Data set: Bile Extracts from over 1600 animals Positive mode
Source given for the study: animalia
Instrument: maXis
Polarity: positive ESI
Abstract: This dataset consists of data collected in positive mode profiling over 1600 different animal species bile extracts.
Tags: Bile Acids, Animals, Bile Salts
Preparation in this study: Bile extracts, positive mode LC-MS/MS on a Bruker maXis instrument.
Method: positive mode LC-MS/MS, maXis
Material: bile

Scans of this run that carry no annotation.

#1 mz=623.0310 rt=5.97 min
n	mass	Rel. Int.
1	540.005	999
2	623.030	915
3	477.987	423
4	558.016	331
5	393.976	276
6	475.990	234
7	455.988	201
8	165.093	180
9	415.971	172
10	541.014	170
11	413.977	150
12	331.947	93
13	351.963	90
14	457.983	74
15	391.974	70
16	290.930	65
17	291.936	65
18	478.997	63
19	353.957	61
20	559.014	59
21	289.945	57
22	352.943	55
23	245.943	51
24	311.949	46
25	204.977	44
26	269.935	44
27	416.957	43
28	267.945	42

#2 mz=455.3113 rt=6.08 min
n	mass	Rel. Int.
1	455.312	999
2	453.284	90
3	123.117	83
4	364.290	81
5	135.113	77
6	255.213	73
7	184.070	70
8	382.315	70
9	165.135	68
10	126.023	68
11	133.107	67
12	107.074	66
13	219.179	66
14	143.090	63
15	163.085	61
16	145.103	60
17	214.166	59
18	159.120	58
19	191.171	57
20	122.109	55
21	199.137	55
22	215.181	53
23	109.102	53
24	111.087	53
25	211.140	52
26	157.090	51
27	335.247	51
28	161.141	50

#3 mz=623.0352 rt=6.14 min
n	mass	Rel. Int.
1	623.034	999
2	540.006	897
3	477.991	330
4	558.021	290
5	393.969	213
6	475.992	213
7	455.988	167
8	541.012	159
9	415.965	130
10	413.978	129
11	331.956	103
12	329.956	81
13	395.968	74
14	289.947	74
15	457.983	69
16	351.960	67
17	204.975	58
18	349.964	51
19	478.994	49
20	477.001	48
21	290.929	45
22	333.952	44
23	371.970	43
24	287.951	42
25	559.022	41
26	291.938	40
27	455.923	37
28	391.979	36

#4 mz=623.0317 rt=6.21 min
n	mass	Rel. Int.
1	623.034	999
2	540.006	982
3	477.988	371
4	558.015	332
5	455.990	223
6	475.994	209
7	393.966	199
8	415.973	161
9	413.977	139
10	541.005	127
11	457.984	123
12	331.953	116
13	287.946	94
14	351.958	90
15	353.963	88
16	309.957	66
17	204.977	59
18	559.011	55
19	478.970	53
20	391.970	51
21	269.935	48
22	311.948	44
23	289.945	43
24	246.922	42
25	125.994	42
26	291.940	41
27	349.957	41
28	352.922	40

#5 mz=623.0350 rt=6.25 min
n	mass	Rel. Int.
1	540.005	999
2	623.032	774
3	558.019	341
4	477.988	338
5	393.972	244
6	475.992	225
7	413.975	152
8	415.974	150
9	455.984	144
10	541.012	120
11	331.952	112
12	351.965	69
13	311.945	64
14	373.968	62
15	289.946	59
16	457.978	59
17	290.932	56
18	395.965	53
19	476.993	52
20	125.995	52
21	478.985	48
22	291.938	46
23	539.901	43
24	333.947	41
25	274.930	39
26	329.960	39
27	248.980	36
28	269.939	35

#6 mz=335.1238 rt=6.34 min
n	mass	Rel. Int.
1	335.122	999
2	126.067	849
3	139.074	659
4	105.072	554
5	171.082	490
6	128.072	472
7	112.081	450
8	173.130	368
9	205.000	350
10	117.075	340
11	185.121	336
12	266.280	336
13	124.126	327
14	123.081	304

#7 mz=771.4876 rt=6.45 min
n	mass	Rel. Int.
1	771.485	999
2	184.075	25
3	292.235	9
4	363.216	8
5	487.273	7
6	133.089	5

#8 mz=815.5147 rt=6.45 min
n	mass	Rel. Int.
1	815.514	999
2	184.075	45
3	546.343	25
4	104.111	22
5	485.316	16
6	291.234	13
7	487.274	10
8	248.215	8
9	133.089	7
10	487.214	7
11	336.253	7
12	292.237	6
13	547.356	6
14	319.256	5
15	683.436	5
16	811.564	5

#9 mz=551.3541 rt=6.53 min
n	mass	Rel. Int.
1	551.354	999
2	184.074	172
3	104.112	29
4	462.262	16
5	341.308	15
6	461.260	15
7	199.094	12
8	185.077	12
9	425.209	11
10	171.066	11
11	342.305	10
12	465.240	9
13	258.112	9
14	341.286	8
15	215.093	7
16	127.038	7
17	287.149	7
18	195.005	6
19	207.999	6
20	271.146	6
21	369.332	5

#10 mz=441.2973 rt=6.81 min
n	mass	Rel. Int.
1	441.301	999
2	439.315	635
3	155.113	63
4	199.134	63
5	245.201	54
6	423.286	48
7	329.157	47
8	157.099	46
9	165.093	45
10	139.118	43
11	308.334	43
12	95.077	42
13	110.066	42
14	200.115	41
15	105.079	40
16	209.129	40
17	229.189	40
18	175.130	39
19	225.160	39
20	238.090	39

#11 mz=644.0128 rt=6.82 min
n	mass	Rel. Int.
1	469.366	999
2	465.233	422
3	199.024	360
4	470.357	258
5	165.091	241
6	286.991	195
7	466.369	163
8	470.310	131
9	367.280	103
10	357.232	101
11	468.345	96
12	465.377	83
13	471.357	79
14	469.240	74
15	189.119	69
16	640.408	67
17	466.250	66
18	641.376	66
19	266.205	64
20	319.185	64
21	229.128	62
22	394.311	60
23	516.318	60
24	435.343	59
25	224.096	54
26	97.107	53
27	217.130	53
28	355.121	52

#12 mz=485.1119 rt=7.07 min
n	mass	Rel. Int.
1	485.111	999
2	301.058	54
3	225.057	53
4	227.040	47
5	223.065	46
6	302.059	28
7	283.056	23
8	300.058	20
9	482.297	19
10	299.058	19
11	140.074	19
12	228.044	18
13	226.032	18
14	184.075	17
15	301.090	14
16	319.087	13
17	97.072	13
18	135.119	12
19	224.060	12
20	285.014	12
21	240.217	11
22	295.147	11
23	284.043	10
24	147.038	10
25	207.037	10
26	264.101	10
27	249.944	10
28	268.999	10

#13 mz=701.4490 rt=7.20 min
n	mass	Rel. Int.
1	184.074	999
2	373.209	708
3	374.213	185
4	349.212	96
5	350.216	43
6	375.208	37
7	185.076	26
8	699.480	23
9	125.005	22
10	699.412	21
11	184.004	21
12	699.373	20

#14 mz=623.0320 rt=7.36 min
n	mass	Rel. Int.
1	623.030	999
2	540.004	983
3	558.021	369
4	477.989	327
5	475.992	267
6	393.969	233
7	455.995	217
8	415.979	161
9	331.950	135
10	413.977	126
11	541.012	123
12	621.393	85
13	351.956	78
14	495.997	72
15	559.020	67
16	478.963	63
17	247.938	60
18	457.978	57
19	373.947	54
20	290.929	52
21	289.949	51
22	287.946	50
23	391.978	48
24	353.954	47
25	352.947	45
26	269.935	45
27	329.951	44
28	433.978	44

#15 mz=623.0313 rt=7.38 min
n	mass	Rel. Int.
1	623.032	999
2	540.001	924
3	477.981	372
4	558.020	299
5	393.968	283
6	455.986	250
7	475.993	249
8	331.955	195
9	415.968	161
10	541.004	151
11	413.984	141
12	351.958	108
13	353.951	94
14	457.983	87
15	395.955	84
16	289.935	81
17	371.968	69
18	621.398	68
19	206.972	66
20	291.947	64
21	333.947	64
22	287.949	63
23	290.911	59
24	373.958	57
25	248.980	57
26	456.988	57
27	478.990	52
28	416.963	51

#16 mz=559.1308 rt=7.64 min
n	mass	Rel. Int.
1	559.129	999
2	357.068	21
3	301.061	16
4	299.057	12
5	225.051	12
6	285.007	11
7	226.045	10
8	287.009	9
9	358.070	8
10	356.069	8
11	227.035	8
12	224.066	7
13	223.058	7
14	286.015	6
15	300.062	6

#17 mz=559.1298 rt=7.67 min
n	mass	Rel. Int.
1	559.130	999
2	357.066	17
3	225.052	16
4	301.062	16
5	223.063	16
6	299.058	14
7	287.006	11
8	226.044	10
9	227.046	10
10	300.061	9
11	356.076	7
12	224.067	7
13	285.010	7
14	355.073	7
15	358.055	6
16	302.060	5

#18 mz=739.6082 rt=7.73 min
n	mass	Rel. Int.
1	381.296	999
2	184.075	503
3	382.299	241
4	185.078	105
5	383.303	36
6	186.079	30
7	681.466	24

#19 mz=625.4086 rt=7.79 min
n	mass	Rel. Int.
1	622.029	999
2	623.033	311
3	540.000	225
4	449.379	186
5	625.407	116
6	477.984	83
7	450.383	76
8	558.018	61
9	199.021	57
10	331.956	52
11	540.984	51
12	393.977	49
13	415.972	45
14	455.988	44
15	413.977	43
16	475.990	42
17	351.940	28
18	559.029	25
19	274.928	25
20	560.267	24
21	455.948	24
22	245.938	23
23	269.937	23
24	349.967	23
25	290.929	21
26	208.968	21
27	557.969	21
28	289.948	20

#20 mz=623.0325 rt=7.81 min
n	mass	Rel. Int.
1	623.032	999
2	540.008	955
3	477.986	306
4	558.016	287
5	393.968	272
6	449.370	213
7	541.009	210
8	475.992	183
9	331.947	176
10	415.977	162
11	413.974	154
12	455.977	134
13	351.952	96
14	457.978	92
15	291.937	84
16	539.890	71
17	267.942	67
18	477.932	67
19	168.005	64
20	413.912	61
21	287.935	61
22	559.027	60
23	333.929	60
24	199.021	57
25	475.910	57
26	560.262	56
27	289.932	50
28	270.008	49

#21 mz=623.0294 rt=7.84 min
n	mass	Rel. Int.
1	540.009	999
2	623.037	853
3	477.989	363
4	558.014	261
5	475.997	247
6	393.975	218
7	455.977	172
8	541.006	126
9	331.957	122
10	415.973	109
11	413.968	106
12	289.936	97
13	311.947	81
14	414.977	81
15	125.991	79
16	245.933	67
17	539.869	66
18	204.980	63
19	457.995	62
20	208.964	61
21	351.959	57
22	274.935	51
23	353.958	51
24	292.915	51
25	336.361	50
26	267.943	49
27	290.922	49
28	621.365	49

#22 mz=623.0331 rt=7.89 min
n	mass	Rel. Int.
1	540.003	999
2	623.028	794
3	477.983	405
4	558.015	288
5	393.966	238
6	455.991	220
7	475.997	209
8	413.973	157
9	541.008	146
10	331.956	136
11	351.955	117
12	415.970	107
13	289.944	92
14	353.959	92
15	457.982	67
16	247.939	67
17	559.033	63
18	287.952	62
19	291.936	60
20	290.922	59
21	560.019	57
22	494.008	55
23	333.951	54
24	478.984	54
25	329.959	53
26	373.959	49
27	245.938	48
28	475.923	48

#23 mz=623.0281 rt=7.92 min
n	mass	Rel. Int.
1	540.010	999
2	623.032	916
3	477.991	512
4	558.008	333
5	475.987	259
6	331.951	214
7	455.988	174
8	413.982	171
9	541.009	171
10	393.968	169
11	415.964	139
12	287.953	121
13	289.943	118
14	353.955	103
15	351.961	96
16	395.967	88
17	245.937	75
18	479.004	73
19	269.935	69
20	267.944	66
21	290.924	64
22	311.950	63
23	391.953	60
24	457.986	60
25	395.942	59
26	519.999	57
27	332.938	54
28	416.955	53

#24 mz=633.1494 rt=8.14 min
n	mass	Rel. Int.
1	633.149	999
2	357.065	23
3	199.022	11
4	224.064	11
5	225.058	10
6	355.064	9
7	223.062	9
8	356.071	9
9	287.015	9
10	299.066	9
11	286.010	7
12	285.007	7
13	300.059	7
14	361.023	6
15	301.064	5

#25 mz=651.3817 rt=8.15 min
n	mass	Rel. Int.
1	651.384	999
2	649.415	291
3	223.022	163
4	116.994	122
5	205.014	115
6	209.051	74
7	452.370	71
8	177.021	70
9	204.985	66
10	321.164	60
11	143.040	57
12	161.988	57
13	355.081	57
14	467.102	56
15	636.352	53
16	336.193	51
17	475.331	51
18	127.068	49
19	649.329	49
20	164.106	45
21	343.127	44
22	387.178	43
23	421.365	43
24	119.011	41
25	132.978	40
26	648.368	39
27	135.007	39
28	148.006	39

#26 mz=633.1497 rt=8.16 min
n	mass	Rel. Int.
1	633.149	999
2	357.068	17
3	301.060	13
4	223.064	12
5	355.070	10
6	225.048	10
7	299.062	10
8	356.067	9
9	285.007	9
10	358.069	8
11	361.021	7
12	287.009	7
13	286.009	6
14	300.057	6
15	224.064	5

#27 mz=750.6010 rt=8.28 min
n	mass	Rel. Int.
1	413.262	999
2	414.267	279
3	184.073	192
4	301.138	110
5	415.274	39
6	413.149	23

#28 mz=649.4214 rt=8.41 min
n	mass	Rel. Int.
1	649.421	999
2	295.164	236
3	362.221	176
4	347.190	148
5	363.226	103
6	647.418	98
7	647.375	90
8	310.181	86
9	270.152	81
10	348.195	78
11	495.334	68
12	311.189	60
13	497.312	52
14	200.959	48
15	647.306	45
16	253.194	43
17	275.043	41
18	336.310	41
19	560.287	41
20	192.123	39

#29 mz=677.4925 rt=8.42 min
n	mass	Rel. Int.
1	184.074	999
2	677.492	931
3	200.953	257
4	336.922	74
5	185.080	72
6	675.527	49
7	125.002	41
8	270.967	41
9	675.487	38
10	401.300	33
11	190.897	32
12	217.021	32
13	361.347	31
14	349.127	30
15	252.175	29
16	446.900	29

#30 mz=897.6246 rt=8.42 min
n	mass	Rel. Int.
1	897.621	999
2	146.982	332
3	832.592	280
4	773.500	210
5	650.512	176
6	560.258	126
7	774.515	126
8	649.510	121
9	396.331	117
10	395.328	106
11	315.024	94
12	832.535	92
13	833.590	85
14	627.546	79
15	723.474	76
16	341.296	75
17	773.410	74
18	336.923	73
19	395.301	72
20	649.442	72
21	371.183	67
22	226.962	66
23	782.556	65
24	561.273	64
25	782.460	64
26	134.014	63
27	283.016	63
28	833.540	62

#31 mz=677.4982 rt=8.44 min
n	mass	Rel. Int.
1	677.493	999
2	184.075	706
3	200.953	131
4	185.076	50
5	184.019	36
6	675.470	35
7	158.973	25
8	226.950	23
9	338.329	23
10	336.918	22
11	264.271	22
12	306.113	22
13	675.414	22
14	171.121	20
15	560.230	20
16	209.116	20

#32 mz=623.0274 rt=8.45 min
n	mass	Rel. Int.
1	540.003	999
2	623.034	939
3	477.984	443
4	558.021	436
5	475.992	418
6	455.983	303
7	331.948	240
8	393.965	187
9	413.974	157
10	329.959	150
11	539.878	120
12	289.931	116
13	289.957	110
14	559.022	101
15	415.981	96
16	373.968	96
17	393.941	94
18	216.923	91
19	395.955	91
20	477.919	90
21	204.977	81
22	246.911	78
23	493.996	77
24	351.955	75
25	542.005	74
26	457.978	73
27	269.940	72
28	265.932	71

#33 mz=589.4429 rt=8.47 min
n	mass	Rel. Int.
1	589.444	999
2	309.318	29
3	200.952	28
4	334.340	27
5	587.461	25
6	310.304	24
7	487.363	24
8	405.219	22
9	523.415	22
10	388.217	22
11	520.408	22
12	142.064	21
13	121.106	21
14	136.076	20

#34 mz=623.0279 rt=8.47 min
n	mass	Rel. Int.
1	540.004	999
2	623.033	836
3	477.984	460
4	558.013	321
5	475.985	244
6	393.971	224
7	455.972	181
8	331.958	168
9	455.996	154
10	541.014	152
11	269.927	135
12	415.986	133
13	351.958	121
14	413.983	115
15	395.968	113
16	204.971	103
17	457.966	88
18	540.977	88
19	394.965	79
20	125.990	76
21	559.027	75
22	349.967	74
23	353.951	74
24	391.968	73
25	274.929	71
26	245.941	69
27	539.910	68
28	416.958	66

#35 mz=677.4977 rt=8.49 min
n	mass	Rel. Int.
1	677.494	999
2	184.075	259
3	200.954	78
4	336.929	28
5	125.008	27
6	185.077	22
7	336.894	18
8	381.255	16
9	199.105	15
10	127.039	14
11	142.932	14
12	675.397	14
13	674.444	14
14	336.361	14
15	200.925	13
16	227.009	13
17	215.099	12
18	357.277	12
19	199.076	11
20	147.986	10
21	674.512	10
22	404.912	9
23	243.116	9

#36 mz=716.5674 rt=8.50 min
n	mass	Rel. Int.
1	264.267	999
2	184.074	859
3	252.269	252
4	265.267	172
5	518.490	137
6	282.277	130
7	272.257	79
8	536.501	68
9	506.486	64
10	185.080	47
11	519.505	46
12	253.272	41
13	520.494	40
14	537.503	33
15	124.999	28
16	507.491	25
17	698.546	23
18	283.284	22
19	254.242	22
20	107.077	20

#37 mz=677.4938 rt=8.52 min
n	mass	Rel. Int.
1	677.494	999
2	184.074	191
3	200.953	60
4	185.071	17
5	199.097	13
6	264.267	13
7	675.557	12
8	215.074	12
9	111.044	11
10	270.982	10
11	171.058	10
12	232.093	9
13	184.011	9
14	560.279	9
15	336.937	8
16	675.447	8
17	674.638	8
18	332.095	8
19	336.870	8
20	127.047	7
21	544.246	7
22	675.497	7
23	471.289	7
24	674.149	7

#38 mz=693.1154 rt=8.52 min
n	mass	Rel. Int.
1	693.120	999
2	184.074	367
3	691.520	43
4	560.277	27
5	184.037	25
6	226.950	24
7	185.073	21
8	389.231	20
9	383.287	19
10	560.226	18
11	691.470	14
12	216.924	13
13	419.997	11
14	309.278	11
15	282.286	10
16	449.362	10
17	675.119	10
18	186.072	9
19	218.921	9
20	360.332	9
21	481.938	9
22	112.124	8
23	225.107	8
24	381.209	8
25	212.191	8
26	225.055	8
27	677.088	8
28	415.338	7

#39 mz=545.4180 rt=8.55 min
n	mass	Rel. Int.
1	545.412	999
2	155.066	48
3	419.289	42
4	419.262	27
5	459.296	26
6	293.134	26
7	184.890	23
8	226.871	20
9	420.286	20
10	216.924	19
11	171.059	19
12	154.958	18
13	479.239	18
14	185.057	17
15	184.080	15
16	293.090	15
17	312.261	15
18	389.290	15

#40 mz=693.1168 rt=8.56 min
n	mass	Rel. Int.
1	184.075	999
2	693.126	750
3	691.512	163
4	185.072	127
5	560.248	74
6	216.927	70
7	282.275	60
8	227.962	51
9	186.079	50
10	691.459	48
11	158.965	47
12	200.947	47
13	226.953	46
14	125.006	41
15	689.446	35
16	629.205	32
17	225.114	27
18	360.884	26
19	301.037	25
20	123.124	25
21	298.880	25
22	283.220	24
23	560.182	24
24	233.182	24

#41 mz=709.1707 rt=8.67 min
n	mass	Rel. Int.
1	707.168	999
2	184.075	782
3	709.166	530
4	185.077	203
5	186.081	136
6	528.478	64
7	652.474	40
8	200.955	34
9	125.005	29
10	187.085	25
11	529.470	21

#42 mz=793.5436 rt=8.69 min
n	mass	Rel. Int.
1	666.483	999
2	542.489	842
3	725.555	646
4	184.075	482
5	667.493	329
6	146.982	281
7	726.569	263
8	543.490	208
9	727.562	104
10	722.559	98
11	668.487	83
12	544.490	82
13	723.559	73
14	667.366	54
15	725.404	52
16	185.077	45
17	455.307	42
18	655.571	40
19	726.419	35
20	668.432	33
21	341.299	32
22	520.505	31
23	728.554	30
24	502.499	27
25	727.516	27
26	200.954	23
27	174.955	22
28	653.513	22

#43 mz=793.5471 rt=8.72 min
n	mass	Rel. Int.
1	666.484	999
2	542.491	627
3	725.556	569
4	667.485	337
5	543.495	263
6	726.557	239
7	184.074	228
8	146.982	207
9	667.442	173
10	668.499	81
11	542.404	72
12	544.507	68
13	727.566	54
14	722.560	54
15	666.326	46
16	185.076	27
17	723.513	24
18	673.520	22
19	669.483	20

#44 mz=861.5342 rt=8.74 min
n	mass	Rel. Int.
1	725.560	999
2	666.483	841
3	542.489	697
4	726.555	398
5	543.490	372
6	667.489	372
7	146.984	179
8	859.170	150
9	727.569	130
10	858.178	89
11	675.531	86
12	668.498	82
13	184.078	79
14	208.001	64
15	544.474	60
16	208.063	59
17	725.397	57
18	666.312	48
19	676.528	46
20	666.355	43
21	667.376	41
22	200.957	32
23	542.350	31
24	164.995	31
25	722.526	31
26	543.407	29
27	669.447	28
28	146.953	27

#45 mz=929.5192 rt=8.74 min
n	mass	Rel. Int.
1	725.551	999
2	726.555	578
3	666.482	554
4	542.486	301
5	667.487	275
6	543.486	142
7	146.982	90
8	727.556	78
9	542.438	68
10	668.495	55
11	725.407	54
12	667.364	49
13	666.569	49
14	226.956	42
15	858.596	42
16	727.507	40
17	544.505	38
18	666.354	33
19	137.119	31
20	722.572	30
21	544.479	28
22	582.891	26
23	520.520	26
24	668.408	25
25	721.328	25
26	184.080	25
27	725.357	24
28	726.437	23

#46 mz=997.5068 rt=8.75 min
n	mass	Rel. Int.
1	725.557	999
2	726.557	519
3	666.481	436
4	542.483	263
5	667.499	143
6	727.568	142
7	146.981	114
8	668.484	71
9	543.484	50
10	544.487	49
11	725.336	46
12	722.537	42
13	184.076	41
14	543.416	36
15	930.538	36
16	560.236	36
17	808.587	35
18	200.954	34
19	799.540	34
20	793.541	34
21	216.924	32
22	542.417	32
23	104.089	31
24	783.605	31
25	242.951	30
26	667.328	29
27	334.957	28
28	584.368	28

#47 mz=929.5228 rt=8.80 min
n	mass	Rel. Int.
1	725.554	999
2	666.481	613
3	726.563	499
4	542.492	222
5	667.493	180
6	667.469	176
7	543.489	142
8	727.556	137
9	725.437	80
10	668.498	80
11	184.077	73
12	146.986	71
13	668.479	65
14	667.416	56
15	544.500	44
16	727.482	42
17	667.254	38
18	283.027	35
19	793.556	35
20	728.582	32
21	725.355	29
22	226.947	28
23	355.068	27
24	542.382	25
25	560.262	24
26	560.231	23
27	723.481	23
28	162.056	22

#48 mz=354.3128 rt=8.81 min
n	mass	Rel. Int.
1	354.313	999
2	184.074	458
3	264.270	274
4	265.271	87
5	125.002	63
6	144.082	37
7	185.081	34
8	143.071	27
9	98.982	19
10	264.211	18
11	256.265	14
12	156.077	12
13	266.274	11

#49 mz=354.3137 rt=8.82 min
n	mass	Rel. Int.
1	354.313	999
2	184.076	519
3	264.268	304
4	125.002	89
5	265.269	49
6	144.082	29
7	185.075	18
8	156.078	13
9	264.208	12
10	143.066	11
11	184.018	11

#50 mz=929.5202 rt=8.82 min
n	mass	Rel. Int.
1	725.555	999
2	666.484	700
3	726.565	444
4	542.489	347
5	667.492	225
6	727.566	179
7	543.489	147
8	668.492	106
9	542.412	85
10	146.986	76
11	666.409	68
12	544.492	66
13	485.352	52
14	726.405	49
15	486.352	45
16	725.372	39
17	226.959	38
18	542.363	38
19	560.273	37
20	666.299	35
21	216.920	34
22	469.326	34
23	146.957	33
24	728.563	33
25	283.019	31
26	184.076	31
27	666.335	29
28	305.992	28

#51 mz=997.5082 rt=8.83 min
n	mass	Rel. Int.
1	725.557	999
2	666.477	391
3	726.557	360
4	542.492	247
5	667.484	178
6	727.566	101
7	543.494	82
8	725.451	79
9	200.943	68
10	497.281	53
11	793.524	51
12	727.456	47
13	146.981	42
14	725.345	38
15	164.995	30
16	794.473	30
17	726.449	29
18	858.595	29
19	363.905	29
20	544.474	27
21	216.924	26
22	485.191	26
23	713.999	26
24	313.184	26
25	542.417	26
26	726.380	26
27	675.511	25
28	808.516	25
